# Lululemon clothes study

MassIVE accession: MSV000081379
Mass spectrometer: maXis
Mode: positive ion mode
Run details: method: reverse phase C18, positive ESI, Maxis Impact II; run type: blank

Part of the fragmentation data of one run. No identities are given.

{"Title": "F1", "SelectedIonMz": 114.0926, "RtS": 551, "peak_mz": [114.0928, 84.7423], "int": [100, 14]}

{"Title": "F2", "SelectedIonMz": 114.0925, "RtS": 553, "peak_mz": [114.0917, 114.1227, 114.1610], "int": [100, 20, 18]}

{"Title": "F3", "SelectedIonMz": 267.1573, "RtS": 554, "peak_mz": [267.1547, 234.1782, 265.1418, 107.0470, 241.1193, 254.8761, 189.1322, 222.0904], "int": [100, 24, 24, 18, 18, 17, 12, 11]}

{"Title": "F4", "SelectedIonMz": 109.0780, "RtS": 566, "peak_mz": [109.0753, 92.0503, 105.9251], "int": [100, 21, 5]}

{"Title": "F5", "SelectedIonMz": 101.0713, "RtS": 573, "peak_mz": [101.0715, 88.5194], "int": [100, 4]}

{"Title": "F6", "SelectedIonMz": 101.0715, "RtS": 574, "peak_mz": [101.0711, 92.9465], "int": [100, 18]}

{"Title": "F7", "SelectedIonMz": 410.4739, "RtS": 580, "peak_mz": [410.4702, 98.0683, 147.0833, 294.1374, 407.2378, 241.1466, 280.1042, 375.0083, 89.0596, 156.1428, 214.2541, 393.9771, 80.9448, 162.9950, 341.2539, 245.1056, 341.1877, 175.0319, 221.1205, 177.0877, 272.0735, 107.9697, 395.2747, 408.2029, 246.1012, 311.2235, 390.1404, 351.1807], "int": [100, 42, 35, 34, 27, 26, 26, 26, 25, 25, 25, 25, 24, 24, 24, 22, 22, 21, 20, 19, 19, 18, 18, 18, 17, 17, 17, 16]}

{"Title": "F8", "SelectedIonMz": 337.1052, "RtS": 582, "peak_mz": [337.1003, 319.1853, 151.0953, 335.1825, 335.2143, 135.1185], "int": [100, 15, 12, 11, 11, 8]}

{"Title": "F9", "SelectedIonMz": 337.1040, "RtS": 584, "peak_mz": [337.1031, 335.1644, 257.1536, 335.2294, 151.0928, 317.1853, 190.9269, 334.8897, 241.1525, 318.1436, 281.0545, 334.3251], "int": [100, 10, 9, 9, 9, 9, 7, 7, 6, 6, 4, 3]}

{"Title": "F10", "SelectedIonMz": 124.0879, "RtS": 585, "peak_mz": [124.0872, 123.0911, 123.0540, 124.1245, 123.9648, 124.0424], "int": [100, 30, 5, 4, 4, 3]}

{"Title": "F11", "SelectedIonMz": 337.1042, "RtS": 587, "peak_mz": [337.1049, 132.9902, 294.2018, 319.1886, 301.1767, 310.1628, 317.1744, 334.8020, 291.1526, 271.0917, 322.2450, 335.1884], "int": [100, 15, 11, 11, 9, 9, 9, 9, 8, 6, 6, 4]}

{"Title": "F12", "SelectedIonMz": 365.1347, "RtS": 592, "peak_mz": [365.1358, 363.1784, 241.0499, 149.0238, 163.0835, 98.0679, 189.0983, 216.9171, 176.1343, 237.0411, 195.0986, 322.9634, 348.3229, 328.8125, 303.1460, 307.1849, 229.0309, 363.2135, 362.0363, 298.9788, 188.8519], "int": [100, 34, 15, 14, 13, 12, 12, 12, 11, 10, 10, 10, 10, 9, 9, 9, 8, 8, 6, 6, 3]}

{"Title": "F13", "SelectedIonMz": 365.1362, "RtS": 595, "peak_mz": [365.1347, 197.0757, 277.8346, 363.2076, 252.8660, 225.8771, 243.0947, 284.1739, 218.0653, 363.1736, 227.9590, 329.1916, 101.0604, 320.8658], "int": [100, 19, 17, 15, 14, 12, 12, 12, 11, 10, 8, 8, 7, 6]}

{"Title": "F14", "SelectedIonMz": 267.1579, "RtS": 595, "peak_mz": [267.1546, 101.0724, 148.9021, 191.0943, 206.9017, 226.2454, 82.9418, 227.2530, 264.8322, 130.1370], "int": [100, 33, 27, 24, 21, 19, 19, 10, 10, 5]}

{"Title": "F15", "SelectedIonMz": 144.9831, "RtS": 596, "peak_mz": [121.9656, 144.9808, 103.9548, 131.9568, 132.9556, 105.9530, 123.9624], "int": [100, 76, 24, 15, 10, 7, 7]}

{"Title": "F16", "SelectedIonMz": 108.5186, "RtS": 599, "peak_mz": [98.0164, 86.0065, 88.0066, 76.9339, 87.0008, 100.0105, 106.0149, 98.9656, 89.0070, 107.0158, 99.9229], "int": [100, 22, 20, 19, 18, 16, 13, 11, 10, 5, 4]}
